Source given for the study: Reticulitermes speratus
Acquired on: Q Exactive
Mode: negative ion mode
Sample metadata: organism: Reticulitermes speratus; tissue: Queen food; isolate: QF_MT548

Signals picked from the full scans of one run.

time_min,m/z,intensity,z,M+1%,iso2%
26.94,584.750,5.3e4,-,-,-
26.94,260.917,5.0e4,-,-,-
26.94,505.805,4.9e4,1,28,-
26.94,225.898,4.9e4,-,-,-
26.94,344.879,4.6e4,-,-,-
26.94,239.950,4.5e4,-,-,-
26.94,356.832,4.3e4,-,-,-
26.94,334.866,4.1e4,-,-,-
26.94,504.805,3.9e4,-,-,-
26.94,281.951,3.8e4,-,-,-
26.94,305.863,3.6e4,-,-,-
26.94,296.999,3.4e4,-,-,-
26.94,464.805,3.4e4,-,-,-
26.94,487.814,3.2e4,-,-,-
26.94,527.794,2.9e4,-,-,-
26.94,384.057,2.8e4,-,-,-
26.94,321.874,2.7e4,-,-,-
26.94,450.870,2.6e4,-,-,-
26.94,229.938,2.5e4,-,-,-
26.94,327.957,2.5e4,-,-,-
26.94,225.961,2.4e4,-,-,-
26.94,251.983,2.4e4,-,-,-
26.94,361.892,2.4e4,-,-,-
26.94,406.849,2.4e4,-,-,-
26.94,377.846,2.3e4,-,-,-
26.94,299.962,2.3e4,-,-,-
26.94,474.836,2.3e4,-,-,-
26.94,393.820,2.2e4,-,-,-
26.94,376.894,2.2e4,-,-,-
26.94,482.814,2.2e4,-,-,-
26.94,521.816,2.1e4,-,-,-
26.94,346.875,2.1e4,-,-,-
26.94,428.828,2.1e4,-,-,-
26.94,520.780,2.1e4,-,-,-
26.94,506.785,1.9e4,-,-,-
26.94,434.822,1.9e4,-,-,-
26.94,341.882,1.8e4,-,-,-
26.94,359.976,1.8e4,-,-,-
26.94,484.838,1.7e4,-,-,-
26.94,514.800,1.6e4,-,-,-
26.94,424.821,1.6e4,-,-,-
26.94,596.761,1.6e4,-,-,-
26.94,461.809,1.6e4,-,-,-
26.94,430.838,1.5e4,-,-,-
26.94,418.848,1.5e4,-,-,-
26.94,227.895,1.5e4,-,-,-
26.94,317.893,1.4e4,-,-,-
26.94,407.828,1.4e4,-,-,-
26.94,438.817,1.3e4,-,-,-
26.94,521.778,1.3e4,-,-,-
26.94,278.887,1.2e4,-,-,-
26.94,229.875,1.2e4,-,-,-
26.94,360.883,1.1e4,-,-,-
26.94,553.808,1.0e4,-,-,-
26.94,422.842,9.2e3,-,-,-
27.00,341.308,4.5e4,1,28,-
27.09,500.811,8.3e3,-,-,-
27.14,515.291,8.1e3,-,-,-
27.19,442.886,1.2e4,-,-,-
27.19,513.294,1.2e4,-,-,-
27.19,411.884,1.1e4,-,-,-
27.26,348.861,4.3e4,-,-,-
27.26,505.336,2.2e4,1,47,-
27.34,509.801,4.7e4,-,-,-
27.34,503.786,3.9e4,-,-,-
27.34,504.783,3.3e4,1,26,-
27.34,366.908,2.6e4,-,-,-
27.34,350.860,2.0e4,-,-,-
27.37,479.333,1.1e4,-,-,-
27.40,515.310,2.5e4,-,-,-
27.40,517.307,1.1e4,-,-,-
27.40,668.773,9.1e3,-,-,-
27.45,336.861,6.5e4,1,24,-
27.45,509.801,5.1e4,-,-,-
27.45,507.802,4.0e4,-,-,-
27.45,366.908,3.1e4,-,-,-
27.45,335.864,3.1e4,-,-,-
27.45,340.856,1.4e4,-,-,-
27.45,342.857,1.1e4,-,-,-
27.45,543.770,8.1e3,-,-,-
27.50,426.841,9.6e4,-,-,-
27.50,494.830,3.9e4,-,-,-
27.50,442.816,3.4e4,-,-,-
27.50,495.349,2.8e4,-,-,-
27.50,427.858,1.9e4,-,-,-
27.50,479.375,1.7e4,-,-,-
27.50,624.788,1.1e4,-,-,-
27.50,617.773,1.1e4,-,-,-
27.50,574.774,1.1e4,-,-,-
27.50,475.782,9.5e3,-,-,-
27.50,417.858,8.6e3,-,-,-
27.50,639.765,8.2e3,-,-,-
27.53,394.893,5.8e4,-,-,-
27.85,348.861,6.9e4,-,-,-
27.88,306.939,8.2e3,-,-,-
27.91,432.823,2.2e4,-,-,-
27.91,379.865,1.9e4,-,-,-
27.91,351.870,1.4e4,-,-,-
27.93,366.908,8.3e4,-,-,-
27.93,504.782,7.8e4,-,-,-
27.93,503.785,6.8e4,-,-,-
27.93,436.818,5.8e4,-,-,-
27.93,338.861,5.8e4,-,-,-
27.93,390.873,4.6e4,-,-,-
27.93,570.772,4.0e4,-,-,-
27.93,335.864,3.6e4,-,-,-
27.93,566.777,3.0e4,-,-,-
27.93,350.860,3.0e4,-,-,-
27.93,505.806,2.6e4,-,-,-
27.93,506.783,2.6e4,-,-,-
27.93,349.869,2.6e4,-,-,-
27.93,334.866,2.1e4,-,-,-
27.93,543.766,2.1e4,-,-,-
27.93,520.780,1.9e4,-,-,-
27.93,572.772,1.9e4,-,-,-
27.93,342.856,1.9e4,-,-,-
27.93,580.791,1.7e4,-,-,-
27.93,596.761,1.7e4,-,-,-
27.93,337.864,1.6e4,-,-,-
27.93,306.910,1.6e4,-,-,-
27.93,521.816,1.4e4,-,-,-
27.93,588.746,1.4e4,-,-,-
27.93,450.870,1.3e4,-,-,-
27.93,356.832,1.2e4,-,-,-
27.93,348.872,1.2e4,-,-,-
27.93,338.878,1.2e4,-,-,-
27.93,340.856,1.2e4,-,-,-
27.93,384.864,9.7e3,-,-,-
27.93,489.830,9.4e3,-,-,-
27.93,434.822,9.4e3,-,-,-
27.93,253.146,9.1e3,-,-,-
27.93,233.937,8.6e3,-,-,-
27.93,316.896,8.4e3,-,-,-
28.03,346.179,1.2e4,-,-,-
28.06,564.348,5.8e4,1,38,-
28.06,348.861,5.4e4,-,-,-
28.06,366.908,4.1e4,-,-,-
28.06,390.873,3.8e4,-,-,-
28.06,432.823,3.1e4,-,-,-
28.06,416.849,2.5e4,-,-,-
28.06,357.857,9.6e3,-,-,-
28.06,500.811,8.1e3,-,-,-
28.17,375.880,8.5e3,-,-,-
28.19,707.375,4.0e4,1,37,71
28.19,409.314,1.2e4,1,34,-
28.22,459.330,2.1e4,1,29,-
28.27,399.350,2.9e4,1,27,-
28.42,717.524,1.5e4,-,-,-
28.42,414.864,1.1e4,-,-,-
28.47,352.856,9.1e4,-,-,-
28.47,507.802,3.2e4,-,-,-
28.47,348.861,2.8e4,-,-,-
28.47,390.873,2.7e4,-,-,-
28.47,350.860,1.6e4,-,-,-
28.58,511.821,1.0e4,-,-,-
28.60,478.856,3.5e4,-,-,-
28.60,614.831,8.6e3,-,-,-
28.60,685.761,8.4e3,-,-,-
28.74,575.263,1.0e4,-,-,-
28.79,348.861,3.1e4,-,-,-
28.79,507.274,2.9e4,1,30,-
28.79,366.908,2.5e4,-,-,-
28.79,432.823,2.4e4,-,-,-
28.79,500.247,2.1e4,-,-,-
28.79,416.849,2.0e4,-,-,-
28.79,501.255,1.8e4,-,-,-
28.79,350.860,1.5e4,-,-,-
28.79,523.248,1.3e4,-,-,-
28.79,491.300,1.1e4,-,-,-
28.79,440.303,1.1e4,-,-,-
28.79,652.799,9.3e3,-,-,-
28.79,591.236,9.1e3,-,-,-
28.79,456.276,8.4e3,-,-,-
28.82,451.295,5.8e4,1,36,6
28.82,507.802,4.0e4,-,-,-
28.82,390.873,3.9e4,-,-,-
28.82,484.837,1.1e4,-,-,-
28.82,406.850,8.9e3,-,-,-
28.82,411.870,8.4e3,-,-,-
28.91,613.476,2.3e4,1,50,-
28.91,563.132,1.1e4,-,-,-
28.91,392.925,9.0e3,-,-,-
28.91,370.828,8.1e3,-,-,-
29.00,409.148,9.0e3,-,-,-
29.06,425.403,1.1e4,-,-,-
29.08,221.947,8.3e4,-,-,-
29.08,335.864,7.5e4,-,-,-
29.08,381.861,7.4e4,-,-,-
29.08,514.799,7.3e4,-,-,-
29.08,229.938,7.3e4,-,-,-
29.08,582.751,6.9e4,-,-,-
29.08,384.057,6.3e4,-,-,-
29.08,349.870,6.2e4,-,-,-
29.08,504.806,6.1e4,-,-,-
29.08,338.860,6.1e4,-,-,-
29.08,323.999,5.3e4,-,-,-
29.08,412.855,5.1e4,-,-,-
29.08,596.761,4.9e4,-,-,-
29.08,281.951,4.7e4,-,-,-
29.08,388.878,4.7e4,-,-,-
